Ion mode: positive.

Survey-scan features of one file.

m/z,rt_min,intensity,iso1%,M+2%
672.643,16.03,2.2e1,-,-
496.503,16.03,2.0e1,-,-
245.884,16.03,1.9e1,-,-
142.994,16.03,1.7e1,-,-
643.570,16.03,1.1e1,-,-
715.682,16.03,1.0e1,-,-
590.562,16.04,4.7e1,-,-
536.515,16.04,3.9e1,-,-
223.991,16.04,3.1e1,-,-
658.616,16.04,2.6e1,-,-
112.089,16.04,1.6e1,-,-
587.539,16.04,1.4e1,-,-
644.611,16.05,3.1e1,-,-
510.500,16.05,3.1e1,-,-
638.656,16.05,2.9e1,-,-
540.548,16.05,2.9e1,-,-
621.608,16.05,2.7e1,-,-
102.127,16.05,2.2e1,-,-
170.097,16.05,1.2e1,-,-
140.963,16.05,1.1e1,-,-
538.530,16.06,4.3e1,-,-
145.956,16.06,2.7e1,-,-
786.552,16.06,2.0e1,-,-
498.504,16.06,1.9e1,-,-
496.480,16.06,1.8e1,-,-
115.967,16.06,1.4e1,-,-
673.647,16.06,1.3e1,-,-
149.931,16.06,1.2e1,-,-
509.496,16.06,1.1e1,-,-
634.619,16.07,3.9e1,-,-
593.583,16.07,3.3e1,-,-
600.539,16.07,2.1e1,-,-
650.436,16.07,1.8e1,-,-
609.601,16.08,2.7e1,-,-
804.557,16.08,2.4e1,-,-
628.571,16.08,2.3e1,-,-
683.638,16.08,1.3e1,-,-
624.641,16.08,4.1e1,-,-
186.986,16.08,2.4e1,-,-
100.013,16.08,1.7e1,-,-
692.705,16.08,1.6e1,-,-
423.384,16.08,5.1e0,-,-
111.520,16.09,4.2e1,-,-
563.541,16.09,3.5e1,-,-
113.017,16.09,2.5e1,-,-
672.629,16.09,2.3e1,-,-
534.494,16.09,2.1e1,-,-
677.674,16.09,1.7e1,-,-
791.539,16.10,2.5e1,-,-
786.577,16.10,1.7e1,-,-
142.091,16.10,7.9e0,-,-
690.679,16.11,2.4e1,-,-
549.510,16.11,2.0e1,-,-
512.529,16.11,1.9e1,-,-
102.078,16.11,1.9e1,-,-
542.579,16.11,1.4e1,-,-
627.676,16.11,9.1e0,-,-
286.902,16.11,8.1e0,-,-
554.571,16.12,3.6e1,-,-
112.519,16.12,2.1e1,-,-
572.505,16.12,1.7e1,-,-
215.125,16.12,1.1e1,-,-
243.889,16.13,4.3e1,-,-
110.020,16.13,1.2e1,-,-
273.175,16.13,2.9e1,-,-
540.541,16.13,2.9e1,-,-
157.087,16.13,1.8e1,-,-
552.554,16.14,4.7e1,-,-
715.202,16.14,2.3e1,-,-
496.493,16.14,1.6e1,-,-
136.026,16.14,1.3e1,-,-
716.177,16.14,9.1e0,-,-
608.614,16.15,4.3e1,-,-
618.588,16.15,3.8e1,-,-
537.516,16.15,2.2e1,-,-
617.570,16.15,1.8e1,-,-
726.688,16.15,9.2e0,-,-
636.636,16.16,4.5e1,-,-
634.631,16.16,4.4e1,-,-
632.622,16.16,4.1e1,-,-
524.512,16.16,3.4e1,55,-
616.571,16.16,2.7e1,-,-
391.294,16.16,1.5e1,-,-
147.934,16.16,1.4e1,-,-
694.642,16.16,1.4e1,-,-
728.691,16.16,1.2e1,-,-
310.315,16.17,2.9e1,-,-
601.542,16.17,2.4e1,-,-
413.261,16.17,2.0e1,-,-
718.693,16.17,1.9e1,-,-
217.108,16.17,1.7e1,-,-
149.938,16.17,1.2e1,-,-
574.525,16.18,3.6e1,-,-
579.573,16.18,3.0e1,-,-
141.986,16.18,2.5e1,-,-
339.354,16.18,1.8e1,-,-
554.562,16.19,4.2e1,-,-
552.560,16.19,3.6e1,-,-
660.632,16.19,3.1e1,-,-
638.639,16.19,3.0e1,-,-
664.663,16.19,2.9e1,-,-
712.682,16.19,1.5e1,-,-
621.614,16.19,2.9e1,-,-
526.527,16.19,2.3e1,-,-
672.639,16.19,1.8e1,-,-
642.600,16.19,1.8e1,-,-
395.372,16.19,1.3e1,-,-
146.982,16.20,4.4e1,-,-
610.631,16.20,3.0e1,-,-
182.192,16.20,2.3e1,-,-
674.449,16.20,2.0e1,-,-
643.580,16.20,2.0e1,-,-
604.580,16.21,4.7e1,-,-
662.647,16.21,3.0e1,-,-
651.661,16.21,1.6e1,-,-
101.507,16.21,1.1e1,-,-
589.535,16.22,2.3e1,-,-
466.431,16.22,1.1e1,-,-
184.990,16.23,4.4e1,-,-
568.586,16.23,4.2e1,-,-
500.524,16.23,1.4e1,-,-
527.535,16.23,8.0e0,-,-
648.636,16.24,3.5e1,-,-
596.610,16.24,3.3e1,-,-
581.572,16.24,3.1e1,-,-
112.089,16.24,1.9e1,-,-
481.451,16.24,8.1e0,-,-
595.602,16.24,3.0e1,-,-
607.588,16.24,3.0e1,-,-
406.326,16.24,2.7e1,-,-
273.165,16.24,2.3e1,-,-
635.605,16.24,2.3e1,-,-
186.978,16.24,1.8e1,-,-
561.517,16.24,1.7e1,-,-
508.472,16.24,1.7e1,-,-
103.959,16.25,3.0e1,-,-
546.487,16.25,2.7e1,-,-
136.021,16.25,1.6e1,-,-
157.084,16.25,9.1e0,-,-
143.960,16.26,4.6e1,-,-
243.891,16.26,2.7e1,-,-
631.597,16.26,2.7e1,-,-
783.581,16.26,2.6e1,-,-
598.516,16.26,1.7e1,-,-
124.090,16.26,1.6e1,-,-
616.588,16.27,4.2e1,-,-
636.645,16.27,3.8e1,-,-
633.609,16.27,2.6e1,-,-
629.581,16.27,2.3e1,-,-
391.288,16.27,2.0e1,-,-
105.953,16.27,1.1e1,-,-
113.015,16.27,1.1e1,-,-
565.545,16.28,2.6e1,-,-
676.687,16.28,2.5e1,-,-
680.706,16.28,2.0e1,-,-
484.467,16.28,1.3e1,-,-
715.681,16.28,8.5e0,-,-
142.989,16.29,1.3e1,-,-
492.454,16.29,9.1e0,-,-
634.623,16.30,4.8e1,-,-
223.994,16.30,2.0e1,-,-
170.096,16.30,1.8e1,-,-
684.634,16.30,1.5e1,-,-
284.298,16.30,7.1e0,-,-
594.585,16.30,4.4e1,-,-
588.541,16.30,2.8e1,-,-
534.507,16.30,2.5e1,-,-
514.537,16.30,1.2e1,-,-
554.566,16.31,3.3e1,-,-
217.105,16.31,2.2e1,-,-
587.520,16.31,2.0e1,-,-
136.026,16.31,1.3e1,-,-
112.085,16.31,1.2e1,-,-
138.983,16.31,6.6e0,-,-
146.984,16.32,4.6e1,-,-
182.196,16.32,2.4e1,-,-
549.526,16.32,1.9e1,-,-
590.558,16.33,4.4e1,-,-
632.609,16.33,3.6e1,-,-
658.639,16.33,3.2e1,-,-
399.297,16.33,1.8e1,-,-
751.501,16.33,8.4e0,-,-
536.510,16.34,3.6e1,-,-
538.536,16.34,3.6e1,-,-
562.521,16.34,3.1e1,-,-
660.646,16.34,2.5e1,-,-
102.080,16.34,2.0e1,-,-
557.483,16.34,1.2e1,-,-
501.406,16.34,6.1e0,-,-
564.546,16.35,4.6e1,-,-
582.592,16.35,3.2e1,-,-
616.563,16.35,2.8e1,-,-
628.561,16.35,2.1e1,-,-
715.206,16.35,1.4e1,-,-
551.528,16.35,3.0e1,-,-
561.512,16.35,1.5e1,-,-
606.598,16.36,4.7e1,-,-
520.498,16.36,2.3e1,-,-
633.613,16.36,1.9e1,-,-
496.473,16.36,1.8e1,-,-
105.957,16.36,1.5e1,-,-
522.514,16.37,2.1e1,-,-
182.965,16.37,2.1e1,-,-
586.525,16.37,2.0e1,-,-
555.569,16.37,1.4e1,-,-
690.445,16.37,1.0e1,-,-
146.981,16.38,4.2e1,-,-
579.573,16.38,2.7e1,-,-
563.533,16.38,2.0e1,-,-
706.666,16.38,1.3e1,-,-
607.603,16.39,3.1e1,-,-
621.614,16.39,3.0e1,-,-
540.537,16.39,2.5e1,-,-
584.609,16.39,1.6e1,-,-
536.528,16.40,3.3e1,-,-
524.519,16.40,3.0e1,-,-
539.536,16.40,2.0e1,-,-
927.234,16.40,1.5e1,-,-
679.679,16.40,1.4e1,-,-
782.543,16.40,1.2e1,-,-
113.016,16.40,1.2e1,-,-
564.553,16.41,3.8e1,-,-
141.969,16.41,3.0e1,-,-
662.661,16.41,2.7e1,-,-
336.327,16.41,1.8e1,-,-
511.498,16.41,1.3e1,-,-
157.085,16.41,8.6e0,-,-
568.584,16.41,3.3e1,-,-
670.631,16.41,1.7e1,-,-
533.479,16.41,1.3e1,-,-
452.426,16.42,1.0e1,-,-
574.527,16.43,2.7e1,-,-
682.641,16.43,2.0e1,-,-
639.648,16.43,2.0e1,-,-
186.981,16.43,1.6e1,-,-
494.458,16.43,1.0e1,-,-
112.116,16.43,6.1e0,-,-
752.680,16.43,5.1e0,-,-
243.892,16.44,3.0e1,-,-
644.599,16.44,2.5e1,-,-
538.538,16.44,2.4e1,-,-
215.130,16.44,1.9e1,-,-
689.654,16.44,1.2e1,-,-
136.029,16.44,1.0e1,-,-
580.588,16.45,4.2e1,-,-
273.165,16.45,2.6e1,-,-
658.641,16.45,1.8e1,-,-
641.580,16.45,1.7e1,-,-
339.339,16.45,1.4e1,-,-
638.649,16.46,2.3e1,-,-
661.634,16.46,1.8e1,-,-
587.525,16.46,1.7e1,-,-
171.149,16.46,1.0e1,-,-
129.994,16.46,8.1e0,-,-
719.593,16.46,5.1e0,-,-
530.469,16.46,1.0e1,-,-
604.581,16.47,3.6e1,-,-
540.547,16.47,2.8e1,-,-
563.542,16.47,1.5e1,-,-
927.244,16.47,1.1e1,-,-
481.454,16.47,7.1e0,-,-
663.671,16.48,1.8e1,-,-
575.534,16.48,1.8e1,-,-
626.208,16.48,1.7e1,-,-
518.469,16.48,1.7e1,-,-
640.198,16.48,1.3e1,-,-
484.479,16.48,1.0e1,-,-
578.564,16.49,4.1e1,-,-
339.347,16.49,2.2e1,-,-
487.367,16.49,2.0e1,-,-
613.184,16.49,1.9e1,-,-
507.469,16.49,1.1e1,-,-
576.555,16.50,2.7e1,-,-
406.334,16.50,2.2e1,-,-
553.554,16.50,2.1e1,-,-
574.529,16.50,2.0e1,-,-
639.560,16.50,1.3e1,-,-
453.783,16.50,1.0e1,-,-
650.656,16.51,3.8e1,-,-
103.958,16.51,3.1e1,-,-
526.526,16.51,2.5e1,-,-
643.581,16.51,1.5e1,-,-
627.561,16.51,1.4e1,-,-
614.177,16.51,1.1e1,-,-
112.516,16.51,1.0e1,-,-
750.528,16.51,8.1e0,-,-
622.636,16.52,3.6e1,-,-
590.566,16.52,3.3e1,-,-
664.673,16.52,2.7e1,-,-
581.591,16.52,2.4e1,-,-
539.514,16.52,2.1e1,-,-
484.494,16.52,1.1e1,-,-
536.515,16.52,2.7e1,-,-
591.557,16.52,2.7e1,-,-
143.964,16.52,2.3e1,-,-
633.596,16.53,2.8e1,-,-
689.676,16.53,1.5e1,-,-
129.988,16.53,1.0e1,-,-
554.564,16.54,3.3e1,-,-
577.548,16.54,2.6e1,-,-
603.555,16.54,2.2e1,-,-
534.498,16.54,1.9e1,-,-
639.571,16.54,1.5e1,-,-
552.553,16.55,3.3e1,-,-
616.578,16.55,3.2e1,-,-
508.480,16.55,1.8e1,-,-
105.956,16.55,1.6e1,-,-
632.603,16.57,3.2e1,-,-
605.570,16.57,3.0e1,-,-
677.639,16.57,1.1e1,-,-
479.410,16.57,1.1e1,-,-
528.562,16.57,8.1e0,-,-
618.595,16.57,3.6e1,-,-
522.504,16.57,2.1e1,-,-
570.459,16.57,1.9e1,-,-
512.502,16.57,1.9e1,-,-
537.513,16.57,1.6e1,-,-
698.640,16.57,1.0e1,-,-
625.536,16.57,9.3e0,-,-
250.178,16.58,1.8e1,-,-
627.539,16.58,1.5e1,-,-
564.546,16.59,3.8e1,-,-
630.592,16.59,2.3e1,-,-
510.486,16.59,1.9e1,-,-
634.618,16.60,3.4e1,-,-
170.101,16.60,1.8e1,-,-
149.937,16.60,1.2e1,-,-
492.466,16.60,1.1e1,-,-
695.622,16.60,1.0e1,-,-
100.082,16.60,4.2e0,-,-
582.586,16.61,4.2e1,-,-
576.544,16.61,3.6e1,-,-
273.172,16.61,3.5e1,-,-
624.635,16.61,3.2e1,-,-
540.546,16.61,2.7e1,-,-
704.703,16.61,1.6e1,-,-
146.982,16.62,4.3e1,-,-
596.605,16.62,4.3e1,-,-
566.563,16.62,4.2e1,-,-
538.525,16.62,2.6e1,-,-
549.511,16.62,2.2e1,-,-
129.992,16.62,1.0e1,-,-
555.577,16.62,9.1e0,-,-
273.166,16.63,4.4e1,-,-
554.564,16.63,3.0e1,-,-
644.612,16.63,2.7e1,-,-
579.561,16.63,2.3e1,-,-
565.530,16.63,2.3e1,-,-
243.890,16.63,1.1e1,-,-
453.791,16.63,9.1e0,-,-
605.574,16.63,3.1e1,-,-
522.490,16.63,2.3e1,-,-
600.550,16.63,1.7e1,-,-
633.631,16.63,1.6e1,-,-
112.087,16.64,1.5e1,-,-
676.672,16.65,2.3e1,-,-
630.585,16.65,2.2e1,-,-
718.699,16.65,2.1e1,-,-
680.706,16.65,1.7e1,-,-
478.435,16.65,7.1e0,-,-
167.036,16.66,4.1e1,-,-
714.690,16.66,1.3e1,-,-
141.958,16.66,1.1e1,-,-
751.518,16.66,9.1e0,-,-
547.501,16.67,1.4e1,-,-
732.681,16.67,1.0e1,-,-
632.600,16.68,3.0e1,-,-
429.251,16.68,2.7e1,-,-
664.670,16.68,2.3e1,-,-
486.505,16.68,1.0e1,-,-
552.546,16.68,3.3e1,-,-
184.989,16.68,2.3e1,-,-
147.931,16.68,1.0e1,-,-
588.544,16.69,2.6e1,-,-
186.151,16.69,6.7e0,-,-
542.457,16.69,5.6e0,-,-
103.129,16.69,5.1e0,-,-
354.278,16.69,5.1e0,-,-
105.958,16.70,1.2e1,-,-
720.701,16.70,1.2e1,-,-
648.623,16.71,3.1e1,-,-
522.496,16.71,1.8e1,-,-
571.484,16.71,1.3e1,-,-
639.566,16.71,1.2e1,-,-
142.104,16.71,9.1e0,-,-
620.607,16.72,4.1e1,-,-
564.551,16.72,3.1e1,-,-
338.348,16.73,4.1e1,-,-
540.553,16.73,2.7e1,-,-
553.540,16.73,1.9e1,-,-
259.152,16.73,1.6e1,-,-
487.366,16.73,1.4e1,-,-
143.962,16.73,1.4e1,-,-
516.453,16.73,1.0e1,-,-
746.720,16.73,9.1e0,-,-
551.545,16.73,2.3e1,-,-
506.463,16.73,1.5e1,-,-
484.469,16.73,1.3e1,-,-
129.993,16.73,1.2e1,-,-
547.509,16.73,1.2e1,-,-
